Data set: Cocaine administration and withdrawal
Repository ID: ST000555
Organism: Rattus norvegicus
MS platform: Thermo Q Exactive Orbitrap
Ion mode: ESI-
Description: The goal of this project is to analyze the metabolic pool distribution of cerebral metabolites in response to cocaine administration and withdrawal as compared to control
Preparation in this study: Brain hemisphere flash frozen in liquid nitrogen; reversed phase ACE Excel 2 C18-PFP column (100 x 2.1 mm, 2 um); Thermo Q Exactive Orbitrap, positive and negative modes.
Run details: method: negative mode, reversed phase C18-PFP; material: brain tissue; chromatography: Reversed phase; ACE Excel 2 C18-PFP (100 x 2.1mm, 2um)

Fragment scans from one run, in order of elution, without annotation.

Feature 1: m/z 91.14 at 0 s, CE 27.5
58.93|5%
70.91|6%
89.09|3%
90.96|100%

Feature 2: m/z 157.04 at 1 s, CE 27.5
111.13|2%
112.10|1%
113.02|8%
126.94|1%
139.04|7%
157.09|100%

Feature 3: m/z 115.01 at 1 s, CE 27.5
59.03|1%
70.98|2%
86.90|1%
97.05|2%
114.96|100%

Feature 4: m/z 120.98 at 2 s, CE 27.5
77.01|3%
120.99|100%

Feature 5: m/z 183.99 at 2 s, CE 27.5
56.94|8%
82.94|6%
89.02|74%
91.88|3%
93.13|3%
95.05|3%
96.03|4%
96.97|16%
100.94|11%
107.03|2%
112.88|14%
117.02|3%
124.87|4%
137.08|9%
138.99|100%
140.23|12%
152.10|4%
153.09|13%
155.07|6%
164.99|63%
166.07|10%
167.02|12%

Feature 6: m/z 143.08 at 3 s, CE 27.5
99.00|5%
124.14|1%
125.03|2%
143.03|100%

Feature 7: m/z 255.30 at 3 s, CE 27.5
109.88|12%
111.07|4%
123.14|4%
132.06|11%
137.03|3%
143.15|2%
155.05|3%
178.84|4%
191.97|7%
192.90|5%
193.65|6%
210.09|2%
211.25|4%
212.11|4%
222.91|3%
226.25|5%
236.25|33%
236.93|100%
237.95|29%
238.87|7%
240.33|3%
241.18|4%
244.92|2%
246.14|9%
255.18|54%

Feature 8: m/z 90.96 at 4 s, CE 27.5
59.00|6%
60.99|1%
70.99|9%
88.93|3%
90.91|100%

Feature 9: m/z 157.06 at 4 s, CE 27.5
71.05|1%
86.93|1%
99.03|1%
100.80|1%
112.97|9%
113.92|1%
128.95|1%
138.96|4%
157.03|100%

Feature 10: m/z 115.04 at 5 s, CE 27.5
71.07|1%
96.97|2%
114.99|100%

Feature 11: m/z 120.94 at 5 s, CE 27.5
77.00|1%
120.89|100%

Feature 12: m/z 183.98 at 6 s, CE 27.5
56.84|7%
59.07|7%
69.02|18%
71.05|2%
87.02|5%
89.02|59%
91.96|2%
92.90|5%
96.94|3%
101.02|3%
101.97|8%
109.10|6%
112.97|5%
114.16|6%
117.09|6%
121.31|14%
124.91|7%
137.03|8%
139.10|100%
140.12|8%
141.04|4%
145.01|3%
152.99|10%
154.08|5%
155.26|4%
164.96|76%
165.99|22%

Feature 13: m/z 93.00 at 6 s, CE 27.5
93.02|100%

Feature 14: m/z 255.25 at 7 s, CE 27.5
208.88|3%
209.96|2%
211.28|7%
223.91|2%
233.91|4%
236.81|100%
238.01|5%
241.13|3%
245.77|13%
255.26|22%

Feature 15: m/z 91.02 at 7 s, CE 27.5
59.03|6%
70.84|6%
88.89|3%
91.02|100%

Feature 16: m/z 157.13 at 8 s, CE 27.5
101.03|1%
111.12|1%
112.94|9%
126.12|1%
138.06|1%
139.09|6%
157.03|100%

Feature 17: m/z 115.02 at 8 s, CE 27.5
70.97|1%
96.91|1%
114.95|100%

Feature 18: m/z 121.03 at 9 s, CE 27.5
76.93|4%
92.96|1%
120.99|100%

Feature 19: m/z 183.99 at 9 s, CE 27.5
57.00|7%
69.03|11%
89.03|77%
101.10|15%
109.06|13%
109.98|7%
121.07|2%
124.13|4%
125.15|14%
138.97|100%
140.02|13%
141.05|11%
147.03|3%
153.08|3%
157.04|3%
165.01|51%
165.70|6%
167.22|2%
184.26|3%

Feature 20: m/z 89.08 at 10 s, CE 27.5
88.07|10%
88.99|100%

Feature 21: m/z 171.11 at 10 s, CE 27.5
58.03|1%
67.14|1%
70.79|2%
72.80|1%
82.95|1%
87.04|1%
97.01|3%
100.93|1%
108.15|1%
108.91|2%
110.79|2%
115.26|1%
125.44|4%
126.98|18%
128.05|3%
128.85|1%
136.17|2%
136.94|3%
139.01|2%
143.92|1%
152.05|1%
153.08|15%
171.17|100%

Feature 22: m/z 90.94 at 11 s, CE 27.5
58.99|4%
70.94|3%
88.98|2%
90.92|100%

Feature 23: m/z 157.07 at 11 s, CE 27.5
91.91|1%
95.09|1%
97.08|1%
111.08|1%
111.98|1%
113.00|8%
126.96|1%
129.14|1%
137.96|1%
139.03|6%
157.02|100%

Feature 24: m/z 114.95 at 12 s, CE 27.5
70.99|2%
96.92|1%
114.99|100%

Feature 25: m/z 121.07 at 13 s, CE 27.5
76.99|3%
93.13|1%
120.96|100%

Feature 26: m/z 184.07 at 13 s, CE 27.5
57.11|6%
68.84|12%
70.87|5%
88.95|44%
93.13|4%
96.81|5%
101.05|26%
107.26|4%
109.06|6%
113.13|3%
119.25|11%
124.99|13%
126.19|8%
138.98|100%
139.94|2%
141.06|24%
150.84|22%
152.32|4%
153.05|2%
155.29|4%
157.02|8%
165.07|93%
166.04|41%
166.91|5%
184.43|11%

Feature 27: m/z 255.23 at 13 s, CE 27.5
167.17|2%
192.50|5%
210.65|6%
211.63|5%
225.23|2%
232.07|4%
233.61|5%
236.71|100%
237.76|8%
241.27|3%
245.82|7%
255.13|25%

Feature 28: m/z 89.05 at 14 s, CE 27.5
88.17|10%
89.00|100%

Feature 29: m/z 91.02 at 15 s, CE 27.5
58.96|6%
70.99|7%
75.02|1%
89.03|4%
90.98|100%

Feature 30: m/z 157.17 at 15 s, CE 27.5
101.03|1%
111.04|1%
112.92|10%
114.85|1%
137.99|1%
139.12|6%
157.07|100%

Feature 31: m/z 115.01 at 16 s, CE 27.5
70.93|3%
97.08|2%
114.98|100%

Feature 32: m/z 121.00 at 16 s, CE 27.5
76.92|3%
100.92|1%
121.00|100%

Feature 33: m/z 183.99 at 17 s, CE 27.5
57.10|8%
58.95|4%
68.96|14%
85.00|3%
89.06|80%
92.12|8%
97.17|2%
100.95|23%
102.02|3%
109.01|7%
112.04|2%
116.09|7%
116.98|2%
121.12|10%
122.85|7%
123.90|7%
124.88|10%
137.22|11%
139.01|100%
140.11|9%
141.06|11%
147.12|6%
153.05|6%
155.06|28%
165.02|75%
166.04|15%
183.89|4%

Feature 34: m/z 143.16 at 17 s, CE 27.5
59.02|1%
98.96|3%
112.97|1%
115.07|2%
125.10|4%
126.02|1%
142.97|100%

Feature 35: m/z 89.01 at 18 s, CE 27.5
88.96|100%

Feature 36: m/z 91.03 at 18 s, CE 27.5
58.95|6%
71.01|7%
88.95|2%
90.92|100%

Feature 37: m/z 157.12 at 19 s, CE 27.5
59.01|1%
70.94|1%
96.97|1%
100.98|2%
111.09|1%
111.99|1%
113.00|7%
129.13|1%
138.01|1%
138.95|3%
157.03|100%

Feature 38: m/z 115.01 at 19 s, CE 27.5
58.98|1%
70.93|2%
96.80|1%
115.02|100%

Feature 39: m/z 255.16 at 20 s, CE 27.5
81.09|5%
126.96|6%
138.96|4%
157.28|5%
158.25|2%
173.03|10%
191.88|6%
192.95|3%
195.37|3%
199.07|2%
209.94|4%
210.90|5%
211.86|11%
216.65|9%
231.96|9%
232.82|9%
235.97|5%
236.88|100%
237.84|5%
243.04|3%
246.05|2%
252.26|3%
255.08|39%

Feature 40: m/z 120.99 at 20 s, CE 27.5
77.05|3%
92.89|1%
120.96|100%

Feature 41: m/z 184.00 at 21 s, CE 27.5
56.54|9%
58.96|3%
68.98|5%
88.96|46%
90.97|2%
91.88|2%
95.04|3%
96.80|5%
101.11|12%
109.08|10%
110.79|3%
120.98|2%
124.41|5%
125.04|4%
139.05|100%
139.90|20%
140.99|7%
145.00|6%
146.68|2%
154.99|8%
165.04|52%
166.04|6%
167.08|3%

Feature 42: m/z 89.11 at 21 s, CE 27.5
88.06|11%
88.94|100%

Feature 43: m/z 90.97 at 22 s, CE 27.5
59.07|5%
70.91|8%
88.93|4%
91.00|100%

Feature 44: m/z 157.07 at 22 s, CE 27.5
72.99|1%
99.08|1%
111.29|4%
112.94|10%
117.03|1%
126.93|1%
128.98|1%
138.13|3%
139.05|7%
157.03|100%

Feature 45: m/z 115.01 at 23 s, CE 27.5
70.90|1%
97.04|3%
114.96|100%

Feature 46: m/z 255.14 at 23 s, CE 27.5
186.85|2%
192.23|2%
210.90|11%
212.23|13%
235.94|8%
236.87|100%
238.06|18%
244.84|4%
245.88|11%
255.10|29%

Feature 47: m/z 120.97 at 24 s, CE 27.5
76.97|4%
92.96|1%
120.98|100%

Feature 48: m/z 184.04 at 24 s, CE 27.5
56.92|10%
69.08|14%
88.92|48%
91.00|3%
92.99|4%
96.94|7%
100.97|7%
108.91|9%
113.99|2%
121.13|3%
123.90|3%
125.19|10%
128.95|3%
137.42|3%
139.00|100%
141.18|3%
152.87|6%
155.09|5%
165.11|63%
167.11|4%

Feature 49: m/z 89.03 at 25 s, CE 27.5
88.95|100%

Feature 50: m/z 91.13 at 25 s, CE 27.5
58.98|4%
70.87|6%
88.89|2%
90.94|100%

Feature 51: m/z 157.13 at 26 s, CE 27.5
99.05|1%
111.02|1%
112.23|3%
113.07|7%
114.07|1%
116.97|1%
138.17|1%
139.06|6%
157.08|100%
